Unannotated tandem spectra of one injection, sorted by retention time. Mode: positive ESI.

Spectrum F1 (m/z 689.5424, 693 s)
689.5418  100%
137.0694  64%
687.5377  31%
575.4631  21%
576.4833  12%
672.5050  9%
672.5424  7%
374.2690  7%
137.0914  7%
138.0761  7%

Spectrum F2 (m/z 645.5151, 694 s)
645.5107  100%
137.0686  57%
642.5485  41%
642.4915  36%
115.0899  27%
341.2932  17%
643.4785  17%
505.3486  16%
363.2593  14%
133.0978  14%

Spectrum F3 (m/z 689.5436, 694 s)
689.5464  100%
137.0712  92%
575.4556  34%
687.5388  30%
671.5271  20%
672.5227  17%
577.4731  13%
115.0897  12%
385.3025  11%
131.0885  8%

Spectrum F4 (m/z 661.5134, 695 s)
661.5056  100%
137.0677  75%
115.0869  65%
369.3169  32%
138.0708  26%
383.2852  23%
351.3099  22%
644.4934  18%
550.4397  16%
152.1277  14%

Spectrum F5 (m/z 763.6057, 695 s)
763.6019  100%
697.4993  19%
698.5177  8%
725.4432  7%
200.9588  7%
624.7726  7%
204.1020  7%
316.1527  6%
761.1806  6%
433.2330  6%

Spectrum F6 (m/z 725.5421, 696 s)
725.5443  100%
217.0527  17%
164.0073  16%
429.2605  15%
430.2790  14%
114.0545  14%
317.2133  12%
681.8174  12%
148.0029  11%
356.2632  11%

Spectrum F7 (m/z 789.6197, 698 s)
789.6216  100%
725.5392  9%
101.0677  6%
722.5485  4%
657.0534  4%
342.2503  4%
179.0345  4%
184.0770  3%
736.1616  3%
238.9953  3%

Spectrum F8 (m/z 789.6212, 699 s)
789.6238  100%
725.5304  8%
120.0966  4%
315.1912  4%
723.5308  4%
387.3088  4%
711.3899  3%
721.5255  3%
102.1268  3%
410.3923  3%

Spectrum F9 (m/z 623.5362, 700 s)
622.0307  100%
115.0892  43%
116.0710  18%
137.0675  17%
352.2875  17%
540.0154  15%
477.9922  13%
351.3011  13%
369.3147  12%
620.5107  10%

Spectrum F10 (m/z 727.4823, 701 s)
727.4825  100%
725.5413  98%
725.1754  22%
685.4286  21%
137.0729  18%
250.0986  16%
563.4989  16%
725.8391  15%
686.4401  12%
434.2751  12%

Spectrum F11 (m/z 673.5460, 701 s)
137.0696  100%
377.3159  39%
561.4454  34%
559.4709  34%
138.0730  28%
115.0894  24%
395.3280  20%
671.5339  18%
657.5362  17%
137.0414  16%

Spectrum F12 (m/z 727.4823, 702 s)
727.4789  100%
725.5287  73%
429.2665  15%
137.0678  14%
725.1667  13%
725.8292  11%
187.0476  10%
685.4473  9%
189.1645  9%
725.4619  8%

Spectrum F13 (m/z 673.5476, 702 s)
673.5426  100%
137.0725  72%
115.0911  32%
559.4717  20%
656.5233  19%
395.3160  17%
658.5347  17%
669.9256  16%
670.5121  15%
671.5223  14%

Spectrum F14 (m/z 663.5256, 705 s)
115.0883  100%
385.3042  68%
137.0701  49%
351.3052  41%
403.3146  37%
661.5106  35%
141.0704  28%
369.3094  23%
352.2906  20%
116.0752  19%

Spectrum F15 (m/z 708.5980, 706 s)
641.4725  100%
643.5208  71%
411.3144  55%
115.0881  42%
116.0908  40%
705.5533  37%
705.4814  33%
376.3019  26%
708.5925  22%
177.0567  21%

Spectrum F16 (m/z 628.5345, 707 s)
115.0880  100%
385.3022  46%
116.0717  35%
403.3169  33%
352.2910  30%
370.3117  27%
369.3088  27%
353.2861  25%
141.0685  22%
351.3015  21%

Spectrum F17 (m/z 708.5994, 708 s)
115.0892  100%
641.4951  51%
394.2907  31%
412.3250  31%
643.4984  31%
411.3362  26%
116.0747  26%
579.3522  26%
177.0625  25%
642.4744  22%

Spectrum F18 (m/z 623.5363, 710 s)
622.0277  100%
115.0885  45%
351.3008  22%
352.2890  18%
116.0720  18%
369.3138  17%
623.5299  14%
540.0043  14%
116.0919  9%
237.2277  9%

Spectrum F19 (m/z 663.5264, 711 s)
115.0885  100%
663.5183  47%
385.3073  34%
351.3016  31%
369.3085  25%
661.5013  22%
403.3112  21%
645.5055  16%
660.5270  16%
352.2834  16%

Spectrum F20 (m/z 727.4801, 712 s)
727.4800  100%
725.5286  8%
235.0922  2%
580.3661  2%
178.0630  1%
429.2697  1%
177.0608  1%
137.0677  1%
203.0394  1%
236.0984  1%

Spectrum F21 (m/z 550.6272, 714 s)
550.6317  100%
467.3474  13%
314.1650  12%
416.9518  9%
241.1404  8%
457.1216  8%
508.9767  8%
148.9323  8%
498.6800  7%
377.1834  7%

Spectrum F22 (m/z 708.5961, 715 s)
115.0898  100%
641.4909  91%
375.3050  67%
429.3510  53%
413.3043  50%
642.4834  47%
116.0711  45%
177.0617  42%
706.5149  42%
708.5945  41%

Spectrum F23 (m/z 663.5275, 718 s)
663.5312  100%
115.0875  92%
351.3014  86%
137.0694  83%
369.3157  64%
403.3204  59%
385.3083  56%
549.4494  55%
397.3443  43%
237.2212  39%

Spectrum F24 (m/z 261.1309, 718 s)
261.1296  100%
246.1588  11%
147.0835  8%
175.1091  7%
128.9451  7%
143.0799  7%
192.8599  6%
238.8824  6%
259.1016  5%

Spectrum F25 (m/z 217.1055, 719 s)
217.1068  100%
174.1181  21%
199.0959  16%
165.9903  16%
159.1005  15%
120.0634  15%
175.0813  15%
201.1244  13%

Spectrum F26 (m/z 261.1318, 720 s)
261.1320  100%
247.1144  15%
201.1406  11%
233.8972  10%
107.0617  9%
159.0981  9%
147.0757  6%
232.8545  3%

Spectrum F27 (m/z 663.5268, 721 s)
115.0877  100%
663.5212  69%
385.3022  50%
137.0712  27%
351.3035  25%
349.2915  22%
397.3414  22%
159.0767  20%
368.2764  19%
661.5172  19%

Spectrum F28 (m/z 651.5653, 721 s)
115.0881  100%
116.0717  25%
237.2224  23%
351.2972  22%
369.3171  19%
352.2941  18%
159.0791  16%
651.5731  15%
387.3205  15%
333.2881  14%

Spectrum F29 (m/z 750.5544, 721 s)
705.5024  100%
706.5049  89%
579.3533  73%
453.2179  47%
707.5039  33%
327.0698  22%
271.0934  18%
328.0872  16%
706.4458  16%
167.9913  15%

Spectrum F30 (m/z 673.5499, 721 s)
673.5434  100%
137.0700  90%
395.3254  42%
115.0877  40%
561.4454  34%
377.3105  25%
413.2753  22%
671.5537  20%
259.1301  20%
336.3131  17%

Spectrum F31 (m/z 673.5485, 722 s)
673.5519  100%
137.0689  34%
378.2984  29%
671.5339  21%
561.4531  19%
116.0726  19%
109.1102  16%
603.9254  14%
371.2996  13%
559.4677  13%

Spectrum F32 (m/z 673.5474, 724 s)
137.0681  100%
673.5551  80%
115.0870  59%
377.3188  25%
387.3009  23%
670.6211  20%
671.7352  20%
112.9929  19%
561.4641  18%
369.2986  18%

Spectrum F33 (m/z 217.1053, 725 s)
217.1042  100%
133.0760  10%
174.0656  7%
176.1246  6%
148.0482  6%
174.1275  5%
156.9586  4%
116.9689  4%
147.0956  3%

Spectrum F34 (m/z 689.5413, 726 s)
689.5432  100%
137.0678  62%
672.5062  17%
575.4554  17%
687.5748  14%
671.5178  11%
576.4659  8%
389.2791  8%
97.0993  6%
158.9713  6%

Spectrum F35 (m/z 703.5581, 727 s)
703.5561  100%
137.0693  50%
579.3611  34%
589.4860  20%
453.2234  17%
701.5425  16%
563.5074  11%
590.4854  9%
641.4808  9%
700.4634  8%

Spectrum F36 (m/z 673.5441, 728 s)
137.0671  100%
673.5460  100%
115.0857  67%
535.4697  58%
377.3252  57%
378.2959  44%
263.2396  34%
395.3232  29%
670.6018  27%
671.5126  27%

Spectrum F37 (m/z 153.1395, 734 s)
153.1422  100%
96.0785  14%
137.0959  12%
95.0605  9%
122.1032  9%
107.0595  9%
123.0834  9%
151.0841  9%
112.0994  7%
124.1108  7%

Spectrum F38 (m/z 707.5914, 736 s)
563.5033  100%
564.5042  83%
411.3169  36%
121.1029  35%
233.2275  31%
429.3404  25%
411.3512  24%
579.3673  24%
133.0954  20%
375.2986  19%

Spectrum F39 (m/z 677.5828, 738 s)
115.0883  100%
535.4703  58%
377.3187  31%
677.5779  27%
385.3024  27%
116.0707  26%
395.3282  25%
403.3141  24%
159.0794  23%
349.2849  22%

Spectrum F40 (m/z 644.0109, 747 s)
644.0149  100%
115.0884  87%
367.2935  48%
385.3115  44%
641.5501  33%
349.2876  28%
386.3161  23%
368.2864  21%
339.3106  16%
159.0747  16%

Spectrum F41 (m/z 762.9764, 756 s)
677.9649  100%
721.9619  72%
602.0253  58%
695.9739  54%
739.9740  26%
722.9597  26%
457.9911  23%
540.0167  20%
675.9569  20%
678.9719  16%

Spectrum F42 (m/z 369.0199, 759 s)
297.9905  100%
246.8650  96%
231.9615  84%
289.1427  76%
283.0737  76%
291.9180  76%
283.8776  68%
284.9068  68%
323.1890  68%
270.9883  65%

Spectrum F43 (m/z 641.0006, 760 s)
602.0175  100%
250.9364  50%
495.7951  35%
188.1072  33%
523.2314  30%
464.4351  29%
603.9797  29%
208.9137  28%
496.8083  28%
539.6187  28%

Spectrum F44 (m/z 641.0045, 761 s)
602.0200  100%
289.9441  24%
403.3378  24%
178.1474  22%
603.0253  22%
214.8977  21%
575.0126  20%
96.0507  19%
395.1856  19%
357.0965  19%

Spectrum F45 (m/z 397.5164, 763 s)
115.9587  100%
133.9706  49%
316.9912  19%
277.9641  17%
113.9607  17%
295.9825  15%
393.9709  13%
117.9569  11%
308.9674  11%
395.9581  10%

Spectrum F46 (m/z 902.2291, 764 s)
644.0053  100%
281.2085  60%
622.0300  52%
506.7901  17%
721.9776  16%
470.7223  14%
279.1625  14%
689.9197  13%
739.9595  13%
277.2275  13%

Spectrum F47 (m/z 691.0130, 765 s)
602.0253  100%
540.0027  41%
520.0000  37%
603.0278  23%
477.9972  18%
649.9733  17%
648.9850  16%
655.9360  15%
604.0154  15%
601.9747  15%

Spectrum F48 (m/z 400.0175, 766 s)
115.9601  100%
133.9699  35%
277.9719  19%
373.9630  18%
393.9741  15%
131.9751  15%
229.9220  13%
375.9598  12%
394.9521  12%
397.9734  11%

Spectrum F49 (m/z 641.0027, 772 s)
602.0248  100%
540.0203  29%
622.0308  29%
505.0417  27%
469.6696  25%
189.0511  25%
604.0346  24%
544.3409  24%
404.7739  23%
446.9347  19%

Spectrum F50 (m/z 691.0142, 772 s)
602.0245  100%
540.0047  45%
520.0068  21%
582.0240  20%
477.9932  15%
649.0085  14%
649.4882  13%
622.0156  12%
640.0023  11%
604.0325  11%

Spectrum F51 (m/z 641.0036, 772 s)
602.0225  100%
518.0012  26%
573.0720  23%
417.9885  21%
602.0921  19%
379.1045  18%
346.9958  17%
517.9108  17%
603.0179  16%
168.0473  16%

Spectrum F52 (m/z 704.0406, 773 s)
644.0109  100%
602.0219  20%
396.9006  20%
363.8796  19%
458.9202  14%
204.8919  14%
470.7759  14%
306.9444  14%
701.9320  14%
562.7274  13%

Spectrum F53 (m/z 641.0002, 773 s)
602.0181  100%
582.0299  22%
603.0179  21%
456.0004  17%
540.0068  15%
421.9748  14%
475.9969  14%
588.6938  14%
453.8891  13%
266.9980  13%

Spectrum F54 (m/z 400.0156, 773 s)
115.9608  100%
133.9706  50%
318.9766  30%
328.9785  30%
357.9923  25%
317.9824  23%
295.9757  22%
359.1483  21%
117.9608  19%
116.9571  18%

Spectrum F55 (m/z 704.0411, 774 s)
644.0102  100%
602.0155  34%
685.9749  20%
511.8943  13%
625.0002  13%
494.7204  13%
434.0294  13%
446.7457  12%
612.0906  12%
603.0164  11%

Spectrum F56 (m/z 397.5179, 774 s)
115.9599  100%
393.9701  61%
133.9666  56%
373.9566  24%
254.9205  22%
308.9832  21%
113.9633  20%
309.9514  19%
109.9263  17%
115.8673  17%

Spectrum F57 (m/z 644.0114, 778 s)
644.0142  100%
602.0229  64%
454.0003  16%
529.1124  16%
331.9674  13%
477.6845  12%
171.9599  12%
289.9328  12%
622.0415  12%
290.9315  11%

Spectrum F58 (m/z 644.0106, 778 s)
602.0341  100%
305.9145  29%
637.9874  26%
385.2708  23%
619.9857  23%
476.0804  21%
582.8020  20%
603.0352  19%
436.0009  18%
384.9725  18%

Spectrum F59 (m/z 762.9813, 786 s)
677.9641  100%
721.9529  86%
695.9695  71%
739.9694  38%
602.0258  29%
722.9589  26%
540.0110  23%
678.9609  23%
696.9681  20%
677.8920  14%

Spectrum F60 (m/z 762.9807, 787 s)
677.9634  100%
739.9622  40%
695.9816  39%
622.0234  37%
721.9608  36%
602.0101  23%
678.0429  16%
476.0102  16%
540.0060  15%
722.9506  14%

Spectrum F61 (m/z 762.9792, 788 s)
677.9554  100%
695.9810  64%
721.9500  61%
602.0240  22%
739.9423  19%
740.9524  15%
693.9797  15%
413.0295  11%
722.9482  11%
622.0201  10%

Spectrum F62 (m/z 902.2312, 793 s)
644.0110  100%
281.2157  51%
607.9503  14%
282.2100  14%
393.7987  13%
645.0356  12%
230.0160  11%
773.9342  10%
514.7391  10%
530.4145  10%

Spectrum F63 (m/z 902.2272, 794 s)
644.0055  100%
281.2081  63%
645.0236  24%
622.0409  20%
284.2302  17%
359.1467  13%
705.9553  13%
705.9919  12%
803.9243  11%
726.0012  10%

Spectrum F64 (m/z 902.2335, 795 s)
644.0130  100%
281.2077  74%
622.0291  15%
706.7350  14%
254.8451  13%
282.2006  13%
725.4702  13%
645.0378  12%
245.8772  11%
717.7958  11%

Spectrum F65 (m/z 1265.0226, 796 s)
644.0077  100%
622.0174  28%
772.9456  16%
366.9794  15%
623.0252  15%
645.0045  15%
236.9047  13%
267.0395  13%
511.7011  12%
1041.3086  11%

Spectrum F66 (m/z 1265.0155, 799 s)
644.0013  100%
645.0134  22%
430.1497  19%
987.6499  12%
579.6925  11%
427.0349  11%
705.9877  11%
577.6789  9%
623.5923  8%
599.3138  8%

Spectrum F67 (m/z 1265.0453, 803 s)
644.0111  100%
645.0591  15%
564.8759  11%
622.0351  10%
410.8684  10%
579.7429  9%
645.1239  8%
464.7662  8%
459.1476  7%
930.5588  7%

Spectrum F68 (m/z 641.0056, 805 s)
602.0233  100%
641.0018  26%
603.0469  21%
518.0108  13%
602.1769  11%
385.3088  10%
582.0026  9%
510.4748  8%
582.0467  8%
379.1337  7%

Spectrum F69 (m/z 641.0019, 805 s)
602.0241  100%
323.8296  24%
357.2034  23%
532.8665  19%
553.1949  17%
360.8582  15%
517.9570  15%
355.0750  14%
603.0222  13%
570.6575  12%

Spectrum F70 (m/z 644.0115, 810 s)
644.0119  100%
602.0188  28%
603.0158  16%
522.0566  16%
540.0164  13%
320.9299  10%
499.7043  10%
448.8523  9%
413.1868  9%
521.9997  8%

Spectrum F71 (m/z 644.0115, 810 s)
644.0178  100%
602.0287  50%
603.0387  16%
603.9994  12%
419.8563  11%
477.9507  11%
492.7707  11%
283.0812  11%
369.1442  10%
639.9972  10%

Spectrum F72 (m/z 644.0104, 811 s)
644.0086  100%
602.0279  39%
436.9731  15%
521.9964  15%
639.9679  14%
640.9958  14%
289.9524  14%
583.9966  13%
369.8023  12%
541.9954  11%

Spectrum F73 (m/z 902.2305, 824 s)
644.0067  100%
281.2085  56%
236.9504  13%
705.9597  12%
643.9479  10%
240.9087  9%
480.8468  9%
644.9849  9%
607.9273  9%
362.8971  8%

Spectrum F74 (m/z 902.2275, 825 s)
644.0085  100%
281.2106  92%
645.0074  31%
504.1182  16%
369.2103  13%
671.5875  12%
282.2198  11%
282.0385  11%
650.6255  11%
710.8113  10%

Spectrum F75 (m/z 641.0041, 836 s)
602.0354  100%
259.9754  21%
519.9910  13%
318.9998  12%
393.2189  10%
270.0140  9%
603.0150  9%
619.9755  9%
330.0045  8%
540.0054  8%

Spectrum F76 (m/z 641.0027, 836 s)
602.0252  100%
640.9960  36%
520.0011  24%
603.0282  24%
539.9922  16%
324.2205  16%
292.8054  15%
537.9968  15%
599.9496  14%
619.9992  12%

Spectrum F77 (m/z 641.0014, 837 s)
602.0197  100%
603.0339  29%
582.0112  19%
455.9820  17%
233.9406  12%
480.0255  12%
503.3267  11%
520.9932  11%
622.1057  10%
248.9827  9%

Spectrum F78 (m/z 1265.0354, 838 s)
644.0165  100%
646.0223  21%
644.9998  19%
573.9219  16%
886.5529  15%
248.8040  13%
643.9370  13%
329.2477  13%
500.7970  12%
456.8054  10%

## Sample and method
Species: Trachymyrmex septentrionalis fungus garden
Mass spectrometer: maXis
Study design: Fungus gardens of the ant Trachymyrmex septentrionalis were extracted and profiled by LC-MS/MS for metabolomics. Samples are numbered fungus garden extracts with no explicit treatment groups, alongside methanol blanks and standard mixes.
This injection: method: C18 UHPLC, maXis Q-TOF ESI; material: fungus garden; extract: DCM:MeOH 2:1
Study: 20180213 NSF FGA metadata MassIVE
Keywords: Fungus-growing Ants, Trachymyrmex septentrionalis
